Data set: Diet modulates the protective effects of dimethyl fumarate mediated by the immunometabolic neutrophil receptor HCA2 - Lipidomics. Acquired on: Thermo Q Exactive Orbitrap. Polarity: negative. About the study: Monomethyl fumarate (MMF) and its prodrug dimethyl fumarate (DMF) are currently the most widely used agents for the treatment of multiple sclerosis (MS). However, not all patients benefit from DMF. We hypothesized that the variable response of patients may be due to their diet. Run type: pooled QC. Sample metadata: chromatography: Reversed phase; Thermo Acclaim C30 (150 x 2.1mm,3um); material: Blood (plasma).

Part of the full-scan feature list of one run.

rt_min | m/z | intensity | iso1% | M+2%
15.07 | 362.1670 | 8.1e4 | - | -
15.07 | 1106.5719 | 6.6e4 | - | -
15.11 | 1618.3233 | 6.3e5 | 119 | 56
15.11 | 592.5681 | 5.7e5 | 43 | -
15.11 | 1279.8262 | 4.2e5 | 81 | -
15.11 | 769.6239 | 4.1e5 | - | -
15.11 | 821.6331 | 4.0e5 | 47 | 31
15.11 | 1686.3095 | 4.0e5 | 132 | -
15.11 | 1754.2942 | 3.4e5 | 115 | 67
15.11 | 822.5664 | 3.2e5 | - | -
15.11 | 863.6870 | 3.2e5 | 61 | -
15.11 | 999.5725 | 3.1e5 | 46 | -
15.11 | 1822.2823 | 3.0e5 | 83 | -
15.11 | 913.6691 | 2.5e5 | 63 | -
15.11 | 981.6531 | 2.1e5 | - | -
15.11 | 1890.2742 | 2.0e5 | 87 | 47
15.11 | 875.6887 | 1.9e5 | - | -
15.11 | 991.6072 | 1.7e5 | - | -
15.11 | 846.6848 | 1.7e5 | - | -
15.11 | 1052.6109 | 1.6e5 | - | -
15.11 | 1958.2580 | 1.2e5 | 137 | -
15.11 | 1049.6406 | 1.2e5 | 88 | -
15.11 | 1185.6146 | 1.2e5 | 60 | -
15.11 | 1594.2737 | 1.1e5 | - | -
15.11 | 2027.2555 | 1.1e5 | - | -
15.11 | 892.6480 | 1.0e5 | - | -
15.11 | 803.5659 | 7.9e4 | - | -
15.11 | 1029.6055 | 6.8e4 | - | -
15.11 | 959.6069 | 6.6e4 | - | -
15.16 | 1103.6109 | 8.2e5 | 59 | -
15.16 | 876.6819 | 6.9e5 | 48 | -
15.16 | 916.5682 | 5.5e5 | 59 | 17
15.16 | 977.5906 | 4.9e5 | 69 | 30
15.16 | 1171.5985 | 4.8e5 | 68 | -
15.16 | 984.5558 | 3.7e5 | 47 | -
15.16 | 1045.5778 | 3.1e5 | 56 | 31
15.16 | 1113.5650 | 2.9e5 | 48 | 32
15.16 | 681.6191 | 2.9e5 | - | -
15.16 | 1567.2535 | 2.8e5 | 97 | -
15.16 | 680.6211 | 2.8e5 | - | -
15.16 | 1052.5428 | 2.4e5 | 49 | -
15.16 | 926.5231 | 2.4e5 | - | -
15.16 | 1181.5525 | 2.0e5 | 61 | -
15.16 | 931.5860 | 1.6e5 | 58 | -
15.16 | 1120.5988 | 1.0e5 | 57 | -
15.16 | 865.6150 | 1.0e5 | - | -
15.16 | 1062.4963 | 9.7e4 | - | -
15.16 | 1229.5552 | 7.5e4 | - | -
15.16 | 1118.6300 | 6.1e4 | - | -
15.21 | 938.7842 | 2.8e5 | 69 | -
15.21 | 734.6320 | 2.7e5 | - | -
15.21 | 1239.5842 | 2.5e5 | 53 | -
15.21 | 784.6215 | 1.6e5 | 31 | -
15.21 | 1307.5722 | 1.5e5 | 85 | -
15.21 | 1120.5323 | 1.3e5 | - | -
15.21 | 1249.5392 | 1.2e5 | - | -
15.21 | 1317.5281 | 8.9e4 | - | -
15.21 | 1188.5867 | 6.8e4 | - | -
15.21 | 1188.5156 | 6.5e4 | - | -
15.27 | 990.6495 | 7.7e5 | 55 | 19
15.27 | 868.6898 | 5.8e5 | - | -
15.27 | 936.6743 | 4.9e5 | 64 | 15
15.27 | 707.5963 | 4.6e5 | - | -
15.27 | 976.5826 | 4.5e5 | - | -
15.27 | 908.5948 | 4.3e5 | 63 | -
15.27 | 1641.3356 | 3.6e5 | 105 | -
15.27 | 680.5772 | 3.5e5 | - | -
15.27 | 883.6934 | 3.0e5 | 67 | -
15.27 | 912.6337 | 2.6e5 | 34 | -
15.27 | 1058.6367 | 2.4e5 | 57 | -
15.27 | 936.6137 | 2.3e5 | - | -
15.27 | 1709.3235 | 2.3e5 | 117 | -
15.27 | 972.5711 | 2.1e5 | - | -
15.27 | 1777.3108 | 2.0e5 | - | -
15.27 | 896.6819 | 2.0e5 | 47 | -
15.27 | 1112.5564 | 2.0e5 | - | -
15.27 | 938.6095 | 1.9e5 | - | -
15.27 | 1004.6637 | 1.9e5 | 38 | -
15.27 | 1044.5709 | 1.9e5 | - | -
15.27 | 970.5706 | 1.8e5 | - | -
15.27 | 931.7050 | 1.7e5 | - | -
15.27 | 954.5986 | 1.6e5 | - | -
15.27 | 1126.6262 | 1.5e5 | - | -
15.27 | 855.5940 | 1.4e5 | - | -
15.27 | 1913.2806 | 1.3e5 | 103 | -
15.27 | 1180.5460 | 1.3e5 | - | -
15.27 | 812.6813 | 1.1e5 | - | -
15.27 | 1090.5728 | 1.0e5 | - | -
15.27 | 980.6211 | 9.5e4 | - | -
15.27 | 1022.5867 | 7.6e4 | - | -
15.27 | 1376.5648 | 7.5e4 | - | -
15.27 | 1321.5871 | 6.3e4 | - | -
15.27 | 1248.5307 | 5.6e4 | - | -
15.27 | 951.6822 | 5.5e4 | - | -
15.32 | 1239.8324 | 4.2e5 | 61 | 19
15.32 | 772.5890 | 2.8e5 | 52 | -
15.32 | 1193.8271 | 1.8e5 | 81 | -
15.32 | 1064.6040 | 1.2e5 | 63 | -
15.32 | 1132.5904 | 1.1e5 | 56 | -
15.32 | 746.5727 | 8.3e4 | - | -
